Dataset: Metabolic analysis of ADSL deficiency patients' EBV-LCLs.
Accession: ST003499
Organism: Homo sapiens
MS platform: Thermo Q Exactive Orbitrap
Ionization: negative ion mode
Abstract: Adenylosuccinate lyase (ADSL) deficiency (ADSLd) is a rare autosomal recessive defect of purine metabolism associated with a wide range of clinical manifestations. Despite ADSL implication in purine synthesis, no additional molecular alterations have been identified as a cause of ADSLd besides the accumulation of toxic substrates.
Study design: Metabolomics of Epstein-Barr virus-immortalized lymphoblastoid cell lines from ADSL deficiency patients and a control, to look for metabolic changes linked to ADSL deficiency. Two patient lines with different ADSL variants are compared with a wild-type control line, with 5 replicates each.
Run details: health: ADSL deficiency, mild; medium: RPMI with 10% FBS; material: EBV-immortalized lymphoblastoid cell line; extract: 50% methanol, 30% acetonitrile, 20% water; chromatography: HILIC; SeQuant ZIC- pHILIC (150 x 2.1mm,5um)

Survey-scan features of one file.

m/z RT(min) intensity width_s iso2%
686.101 10.48 9.0e4 10 -
146.966 10.48 8.9e4 9 -
313.931 10.48 8.3e4 10 -
206.950 10.48 7.9e4 10 -
140.978 10.48 7.8e4 13 -
294.904 10.48 7.6e4 6 -
83.036 10.48 6.3e4 20 -
222.915 10.48 6.2e4 11 -
181.087 10.48 5.5e4 9 -
225.077 10.48 5.0e4 25 -
74.025 10.50 6.5e5 6 -
76.970 10.50 4.3e5 9 -
174.955 10.50 3.0e5 13 -
272.884 10.50 2.7e5 9 -
78.919 10.50 1.8e5 16 -
143.916 10.50 1.4e5 10 -
254.882 10.50 1.3e5 11 -
166.957 10.50 1.3e5 19 -
201.077 10.50 1.2e5 30 -
192.911 10.50 1.0e5 8 -
117.929 10.50 9.1e4 10 -
390.020 10.50 8.8e4 6 -
196.903 10.50 7.8e4 10 -
233.924 10.50 7.2e4 9 -
250.037 10.50 7.2e4 14 -
273.884 10.50 6.6e4 10 -
219.141 10.50 5.7e4 19 -
132.030 10.52 1.6e5 15 -
159.030 10.52 7.4e4 21 -
307.167 10.52 7.2e4 16 -
134.961 10.52 7.2e4 20 -
220.083 10.52 7.0e4 13 -
283.078 10.52 6.4e4 10 -
235.082 10.52 5.3e4 5 -
211.061 10.52 5.1e4 11 -
90.971 10.55 6.6e5 91 -
278.001 10.55 3.7e5 8 -
368.038 10.55 2.7e5 13 -
372.023 10.55 1.4e5 6 -
208.935 10.55 1.2e5 11 -
199.007 10.55 1.1e5 21 -
78.959 10.55 1.0e5 6 -
227.093 10.55 9.4e4 24 -
71.014 10.55 7.2e4 25 -
247.990 10.55 6.8e4 6 -
108.046 10.55 6.0e4 33 -
193.035 10.55 5.9e4 18 -
281.140 10.55 5.5e4 10 -
297.135 10.55 5.3e4 18 -
210.932 10.55 5.1e4 10 -
350.041 10.57 3.0e5 10 -
244.119 10.57 1.3e5 8 -
243.087 10.57 1.3e5 21 -
424.034 10.57 1.3e5 9 -
411.090 10.57 1.2e5 6 -
189.077 10.57 1.2e5 19 -
174.077 10.57 9.2e4 10 -
185.045 10.57 8.8e4 16 -
94.993 10.57 8.8e4 10 -
139.975 10.57 7.4e4 9 -
231.087 10.57 7.2e4 74 -
260.129 10.57 6.8e4 20 -
203.093 10.57 5.5e4 14 -
172.062 10.57 5.4e4 19 -
293.081 10.57 5.4e4 7 -
257.103 10.57 5.3e4 21 -
381.204 10.57 5.3e4 11 -
105.936 10.59 6.0e5 57 -
99.045 10.59 2.9e5 11 -
306.134 10.59 2.1e5 15 -
187.061 10.59 1.8e5 167 -
191.056 10.59 1.8e5 16 -
219.186 10.59 1.3e5 15 -
330.054 10.59 8.4e4 11 -
200.056 10.59 8.0e4 9 -
216.088 10.59 7.8e4 6 -
273.992 10.59 6.9e4 10 -
183.103 10.59 6.7e4 20 -
675.123 10.59 6.4e4 7 -
80.012 10.61 4.6e5 146 -
125.900 10.61 4.1e5 11 -
107.934 10.61 3.0e5 166 -
215.056 10.61 2.1e5 54 -
306.048 10.61 2.0e5 11 -
306.024 10.61 1.9e5 14 -
321.088 10.61 1.9e5 17 -
653.140 10.61 1.8e5 7 -
194.869 10.61 1.6e5 11 -
196.867 10.61 1.5e5 16 -
114.936 10.61 1.2e5 11 -
245.103 10.61 1.1e5 10 -
259.082 10.61 1.0e5 19 -
245.067 10.61 9.6e4 23 -
344.024 10.61 7.2e4 15 -
110.985 10.63 6.6e5 6 -
147.043 10.63 5.5e5 5 -
140.072 10.63 4.1e5 39 -
184.061 10.63 3.2e5 25 -
131.035 10.63 1.9e5 43 -
367.991 10.63 1.7e5 11 -
519.076 10.63 1.5e5 19 -
288.066 10.63 1.4e5 10 -
369.987 10.63 1.2e5 10 -
129.541 10.63 1.1e5 9 -
254.079 10.63 1.0e5 14 -
209.013 10.63 9.0e4 6 -
635.143 10.65 4.5e5 11 -
305.045 10.65 3.3e5 14 -
76.521 10.65 2.8e5 11 -
657.126 10.65 2.2e5 7 -
257.078 10.65 2.1e5 10 -
153.532 10.65 1.5e5 6 -
228.099 10.65 1.4e5 5 -
260.089 10.65 1.3e5 14 -
366.991 10.65 1.3e5 11 -
406.002 10.65 1.2e5 7 -
153.092 10.65 1.2e5 18 -
679.107 10.65 1.1e5 11 -
386.003 10.65 1.1e5 6 -
493.110 10.65 1.1e5 5 -
177.034 10.65 1.1e5 7 -
388.001 10.65 1.0e5 7 -
517.165 10.65 6.4e4 9 -
404.054 10.65 5.9e4 9 -
73.029 10.67 4.6e5 21 -
497.094 10.67 4.2e5 17 -
146.030 10.67 3.3e5 15 -
78.959 10.67 2.1e5 11 -
304.061 10.67 1.9e5 9 -
329.124 10.67 1.3e5 20 -
169.066 10.67 1.2e5 23 -
143.046 10.67 6.1e4 11 -
186.077 10.67 5.0e4 16 -
475.112 10.69 5.3e5 12 -
146.055 10.69 5.1e5 12 -
146.035 10.69 4.1e5 7 -
146.060 10.69 3.5e5 10 -
188.963 10.69 2.1e5 9 -
262.087 10.69 1.6e5 10 -
338.067 10.69 1.3e5 15 -
201.981 10.69 1.1e5 12 -
251.148 10.69 5.0e4 24 -
80.965 10.73 4.7e5 97 -
202.003 10.73 3.5e5 14 -
357.134 10.73 2.2e5 15 -
111.009 10.73 1.3e5 13 -
186.026 10.73 1.1e5 11 -
234.979 10.73 6.5e4 7 -
145.015 10.73 5.1e4 10 -
175.025 10.75 6.5e5 11 -
293.099 10.75 6.1e5 11 -
809.156 10.75 4.5e5 9 -
125.900 10.75 3.9e5 10 -
129.019 10.75 3.2e5 14 -
71.014 10.75 1.9e5 10 -
144.067 10.75 1.9e5 13 -
831.139 10.75 1.8e5 9 -
250.093 10.75 1.4e5 12 -
397.989 10.75 1.4e5 16 -
244.023 10.75 1.2e5 7 -
666.129 10.75 1.2e5 16 -
116.047 10.75 9.8e4 7 -
484.117 10.77 3.4e5 7 -
506.099 10.77 3.0e5 9 -
331.046 10.77 2.1e5 11 -
528.080 10.77 1.6e5 9 -
170.046 10.77 1.2e5 19 -
331.056 10.77 9.0e4 5 -
115.051 10.77 5.4e4 112 -
129.092 10.79 7.2e5 159 -
98.025 10.79 6.1e5 45 -
145.998 10.79 2.3e5 15 -
184.002 10.79 1.5e5 10 -
149.053 10.79 1.4e5 11 -
183.971 10.79 1.3e5 10 -
245.971 10.82 3.0e5 16 -
125.900 10.82 2.9e5 13 -
173.045 10.82 2.9e5 78 -
99.056 10.82 1.4e5 77 -
166.023 10.82 1.2e5 26 -
203.056 10.82 1.1e5 35 -
688.112 10.82 7.7e4 8 -
223.028 10.82 7.7e4 77 -
320.011 10.84 7.2e5 13 -
261.073 10.84 6.3e5 8 -
359.045 10.84 3.0e5 10 -
243.062 10.84 2.7e5 9 -
189.040 10.84 1.8e5 30 -
471.105 10.84 1.7e5 8 -
217.072 10.84 1.2e5 34 -
85.004 10.84 1.2e5 20 -
266.005 10.84 1.2e5 16 -
684.085 10.84 1.0e5 19 -
187.025 10.84 6.8e4 6 -
269.103 10.84 6.7e4 20 -
231.051 10.84 6.1e4 14 -
175.061 10.86 5.1e5 87 -
208.020 10.86 4.2e5 21 -
267.072 10.86 2.3e5 17 -
229.072 10.86 1.3e5 44 -
